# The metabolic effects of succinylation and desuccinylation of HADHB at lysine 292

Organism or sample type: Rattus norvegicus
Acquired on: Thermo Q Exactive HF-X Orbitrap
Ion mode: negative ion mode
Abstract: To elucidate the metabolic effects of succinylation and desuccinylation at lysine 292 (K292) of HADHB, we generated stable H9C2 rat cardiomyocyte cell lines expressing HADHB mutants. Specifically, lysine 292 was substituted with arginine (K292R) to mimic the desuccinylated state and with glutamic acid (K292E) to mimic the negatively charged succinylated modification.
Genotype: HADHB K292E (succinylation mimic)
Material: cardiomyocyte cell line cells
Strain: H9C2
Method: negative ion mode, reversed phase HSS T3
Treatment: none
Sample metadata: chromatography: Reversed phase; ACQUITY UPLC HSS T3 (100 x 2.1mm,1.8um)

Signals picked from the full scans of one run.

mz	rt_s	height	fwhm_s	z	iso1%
131.035	487	1.6e7	3	1	8
90.009	487	1.1e7	3	-	-
128.034	487	7.6e6	3	-	-
130.040	487	6.5e6	3	-	-
511.472	489	6.7e6	7	1	36
356.263	491	8.1e6	6	1	24
323.258	492	7.1e6	5	1	22
393.277	494	2.6e7	5	1	23
342.246	494	1.5e7	12	1	23
351.288	494	7.7e6	4	1	25
269.249	495	4.4e7	5	1	18
748.527	495	1.4e7	18	1	46
722.513	495	1.2e7	16	1	45
750.543	495	6.7e6	19	1	47
746.508	495	6.6e6	20	-	-
131.035	497	7.3e6	3	-	-
313.079	506	1.9e7	5	-	-
165.040	506	1.5e7	5	-	-
239.059	506	1.1e7	12	1	17
223.027	506	8.9e6	20	1	16
91.021	506	6.2e6	5	-	-
269.249	510	5.1e7	5	1	19
417.321	510	1.8e7	5	1	26
393.277	510	1.1e7	5	1	21
295.263	510	1.1e7	5	1	18
106.040	514	1.3e8	2	1	5
107.035	514	1.1e7	8	1	6
131.035	514	9.7e6	3	-	-
145.050	514	9.6e6	2	1	8
83.024	514	9.2e6	3	-	-
567.532	518	3.4e7	5	1	37
319.240	518	6.7e6	4	1	20
283.264	519	6.2e8	6	1	20
106.040	522	9.6e7	3	-	-
131.035	522	8.3e6	3	1	10
145.050	522	7.2e6	5	-	-
309.278	522	1.9e7	5	1	24
141.016	525	5.3e8	2	-	-
748.526	525	3.8e7	5	1	42
365.267	525	3.4e7	2	-	-
134.046	525	2.5e7	2	-	-
722.514	525	2.4e7	5	1	55
598.538	525	2.2e7	3	1	36
750.543	525	2.1e7	5	1	40
248.080	525	1.9e7	2	-	-
509.286	525	1.8e7	2	1	24
746.508	525	1.7e7	5	1	63
464.314	525	1.6e7	4	-	-
485.282	525	1.4e7	11	1	30
884.535	525	1.4e7	2	-	-
483.274	525	1.2e7	3	1	25
538.518	525	1.2e7	3	-	-
773.529	525	1.1e7	3	-	-
720.495	525	8.6e6	4	1	19
776.560	525	8.2e6	4	1	44
742.540	525	8.1e6	6	1	46
772.525	525	7.9e6	4	-	-
764.533	525	5.9e6	6	1	46
314.979	525	8.5e6	2	-	-
480.311	525	7.2e6	5	1	26
201.024	525	7.2e6	3	1	18
299.005	525	6.5e6	2	-	-
232.974	526	6.2e7	4	1	8
217.002	526	3.6e7	4	1	7
236.970	526	2.4e7	4	1	10
128.034	526	1.7e7	24	1	7
235.972	526	1.2e7	3	-	-
281.249	526	1.1e7	13	1	21
231.978	526	9.0e6	4	-	-
325.184	526	7.3e6	4	1	21
761.579	527	1.9e7	6	1	42
818.595	527	1.3e7	5	1	45
208.930	527	1.1e7	40	1	7
790.559	527	8.8e6	5	1	44
844.607	528	6.6e6	7	-	-
112.051	528	9.5e6	45	1	7
78.958	529	8.8e6	3	-	-
88.039	529	6.7e6	46	-	-
114.055	529	6.0e6	30	1	7
87.008	534	7.0e6	11	-	-
201.956	534	1.0e7	8	-	-
116.928	535	1.7e8	22	-	-
117.928	535	2.0e7	22	1	8
158.938	535	9.8e6	8	1	11
114.933	535	8.3e6	22	-	-
181.009	539	6.3e6	40	-	-
547.958	543	7.2e6	28	-	-
210.909	551	7.3e6	37	-	-
